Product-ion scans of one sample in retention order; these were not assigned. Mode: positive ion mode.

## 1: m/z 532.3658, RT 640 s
strong (>30%): 474.247 496.497 514.406 515.395
medium (5-30%): 369.021 415.290 447.189 447.904 450.826 464.454 472.228 473.066 497.390 513.708

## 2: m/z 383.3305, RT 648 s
strong (>30%): 365.282
medium (5-30%): 157.106 163.206 175.084 213.192 239.190 247.255 253.259 257.166 323.248 325.287 327.180 341.352 366.394

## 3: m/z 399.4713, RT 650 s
strong (>30%): 299.125 311.259 358.392 381.220
medium (5-30%): 199.019 255.174 296.363 300.258 353.359 382.304
weak (<5%): 339.041 341.281

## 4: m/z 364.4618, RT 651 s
strong (>30%): 203.018 290.307 293.211 308.226 347.340
medium (5-30%): 185.126 262.237 264.966 277.152 282.726 305.128 314.250 322.182 345.657

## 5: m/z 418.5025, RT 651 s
strong (>30%): 376.456
medium (5-30%): 377.459

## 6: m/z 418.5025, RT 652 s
strong (>30%): 358.417
medium (5-30%): 359.390 376.364
weak (<5%): 377.344

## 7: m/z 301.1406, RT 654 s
strong (>30%): 243.171 245.209 301.145
medium (5-30%): 101.108 149.087 157.172 184.876 198.148 213.265 227.037 241.922 255.282 266.312 269.218

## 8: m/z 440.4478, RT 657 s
strong (>30%): 422.349 423.369 440.444
medium (5-30%): 353.269 355.013 358.194 359.108 380.266 382.245 384.242 398.294 404.359 405.296 432.392

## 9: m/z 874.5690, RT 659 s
strong (>30%): 789.365 792.389 814.367 816.993 857.601 874.569
medium (5-30%): 790.206 790.858 791.696 793.208 816.063 830.394 838.841 856.741

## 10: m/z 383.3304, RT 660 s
strong (>30%): 323.216
medium (5-30%): 324.205 341.177 365.297
weak (<5%): 157.039 213.182

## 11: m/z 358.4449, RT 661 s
strong (>30%): 128.954 130.123 164.920

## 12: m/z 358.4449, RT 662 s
strong (>30%): 298.155 299.249 340.275 341.277
medium (5-30%): 263.100 272.947 283.336 284.255 291.972 296.362 314.248 315.280 317.321 326.308

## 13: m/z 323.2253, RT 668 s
strong (>30%): 305.346
medium (5-30%): 81.026 123.064 179.147 182.179 183.210 222.226 235.262 238.990 263.233 265.133 279.132 287.359 306.238

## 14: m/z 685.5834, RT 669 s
strong (>30%): 210.185 227.212
medium (5-30%): 209.177 226.179 262.946 419.365 420.349 437.373
weak (<5%): 103.061 181.009 224.853 410.332 437.193 508.972

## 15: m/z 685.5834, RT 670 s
strong (>30%): 595.348
medium (5-30%): 435.323 437.347 453.317 483.362
weak (<5%): 210.116 226.066 436.322 498.344 653.581

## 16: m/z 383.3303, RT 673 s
strong (>30%): 323.245 365.382 383.325
medium (5-30%): 127.125 149.092 157.007 163.104 183.134 213.135 271.314 298.054 299.068 324.290 341.298

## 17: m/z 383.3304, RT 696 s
strong (>30%): 365.295
medium (5-30%): 147.142 157.159 175.134 239.284 247.229 257.254 271.160 295.334 301.135 323.224 325.243 341.155 366.383

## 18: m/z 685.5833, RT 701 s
strong (>30%): 210.185 227.212
medium (5-30%): 437.373 625.418
weak (<5%): 128.953 225.195 226.180 600.407

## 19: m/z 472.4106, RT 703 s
strong (>30%): 325.355 386.825 387.975 391.002 412.341 414.305 416.410 417.254 455.437
medium (5-30%): 132.160 352.103 413.386 415.034 428.233

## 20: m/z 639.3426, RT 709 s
strong (>30%): 341.206 343.220
medium (5-30%): 121.129 128.953 138.858 412.401 456.716 465.928 561.400 583.245 621.410

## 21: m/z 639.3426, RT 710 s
strong (>30%): 341.102 343.282 557.128 563.233 579.233 581.445 583.336 621.534 630.905
medium (5-30%): 281.146 501.476 554.335 565.128 582.366

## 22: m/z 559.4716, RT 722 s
strong (>30%): 523.435 541.430
medium (5-30%): 319.227 333.259 375.359 403.326 411.378 415.335 417.326 447.297 461.332 475.319 489.368 542.445

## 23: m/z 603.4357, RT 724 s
strong (>30%): 603.431
medium (5-30%): 323.134 324.160 325.163
weak (<5%): 267.102 321.172 322.251 326.168 518.237 521.288 543.503 545.315 585.332 586.430

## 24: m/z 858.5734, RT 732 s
strong (>30%): 773.337 774.107 776.321 777.304 798.571 799.606 800.388 801.291 802.483 840.506
medium (5-30%): 743.451 814.204 815.265 841.475

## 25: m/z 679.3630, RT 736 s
strong (>30%): 597.290 619.399 621.549 661.283 662.477
medium (5-30%): 539.013 561.346 581.298 594.229 607.270 620.512 623.620 635.067 643.689

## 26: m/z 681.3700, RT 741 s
strong (>30%): 596.001 599.227 618.514 621.427 622.356 623.369 663.397 673.135
medium (5-30%): 563.412 597.024 599.937 607.521 637.116 639.406

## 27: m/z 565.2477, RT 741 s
strong (>30%): 104.107 509.185
medium (5-30%): 184.073 215.143 223.052 271.205 279.114 335.177 453.122 565.247
weak (<5%): 105.110 243.174 377.092 397.058

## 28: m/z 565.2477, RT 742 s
strong (>30%): 509.176
medium (5-30%): 271.185 279.127 335.145 453.233 547.492
weak (<5%): 215.167 241.215

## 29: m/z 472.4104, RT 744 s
strong (>30%): 387.032 390.946 414.477 417.255 454.312 455.373
medium (5-30%): 357.207 373.249 388.111 412.288 413.486 415.322 429.140 463.721

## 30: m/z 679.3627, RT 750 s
strong (>30%): 594.050 619.402 621.356 661.025 662.551 679.355
medium (5-30%): 566.453 583.094 594.936 597.178 623.353 645.566 647.384 661.946

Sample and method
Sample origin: Homo sapiens
Instrument: LTQ Velos ETD
Clinical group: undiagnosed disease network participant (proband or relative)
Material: blood plasma
Method: LC-MS/MS lipidomics, positive mode
Data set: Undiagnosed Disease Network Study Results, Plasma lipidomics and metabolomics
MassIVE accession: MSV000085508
